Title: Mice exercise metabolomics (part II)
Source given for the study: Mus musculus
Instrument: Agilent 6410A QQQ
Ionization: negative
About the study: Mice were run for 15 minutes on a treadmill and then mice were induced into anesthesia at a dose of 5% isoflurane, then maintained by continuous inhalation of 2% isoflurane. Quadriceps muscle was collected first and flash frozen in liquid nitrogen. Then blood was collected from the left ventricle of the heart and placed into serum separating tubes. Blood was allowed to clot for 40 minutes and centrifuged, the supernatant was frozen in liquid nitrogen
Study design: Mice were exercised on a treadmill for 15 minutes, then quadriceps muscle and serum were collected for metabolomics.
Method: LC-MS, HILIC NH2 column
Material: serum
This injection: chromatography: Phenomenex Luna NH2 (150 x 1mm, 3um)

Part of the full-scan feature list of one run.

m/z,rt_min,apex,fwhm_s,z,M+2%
330.975,2.88,1.6e3,60,-,-
325.022,2.88,9.4e2,7,-,-
580.965,2.88,7.3e2,6,-,-
745.532,2.88,6.7e2,5,-,-
332.916,2.89,1.1e3,49,-,-
174.957,2.89,8.1e2,36,-,-
731.526,2.89,7.0e2,11,1,50
330.081,2.89,6.9e2,18,-,-
717.510,2.89,6.8e2,12,-,-
594.963,2.91,1.6e3,19,-,-
703.490,2.91,6.7e2,9,-,-
530.967,2.93,8.3e2,10,-,-
177.039,2.93,7.7e2,10,-,-
329.922,2.93,7.1e2,25,-,-
265.148,2.94,8.9e2,33,-,-
180.990,2.96,1.3e3,47,-,-
288.910,2.96,9.9e2,48,-,-
365.031,2.96,9.5e2,42,-,-
194.988,2.96,8.1e2,12,-,-
705.993,2.96,8.1e2,43,-,-
473.281,2.98,1.3e3,5,-,-
480.969,2.98,9.6e2,12,-,-
689.474,2.98,6.8e2,9,-,-
544.964,2.99,1.5e3,10,-,-
162.840,2.99,1.1e3,40,-,-
336.896,2.99,8.9e2,9,-,-
335.225,3.01,1.1e3,6,-,-
855.979,3.01,7.9e2,39,-,-
465.303,3.03,1.8e3,6,1,-
437.259,3.03,1.4e3,7,-,-
439.271,3.03,1.1e3,7,-,-
195.031,3.03,7.5e2,10,-,-
286.102,3.03,7.4e2,44,-,-
262.059,3.03,7.1e2,13,-,-
329.094,3.03,6.6e2,21,-,-
321.210,3.04,2.0e3,7,-,-
395.247,3.04,1.5e3,7,-,-
494.967,3.04,1.2e3,12,-,-
276.933,3.04,1.1e3,8,-,-
280.983,3.06,1.6e3,27,-,-
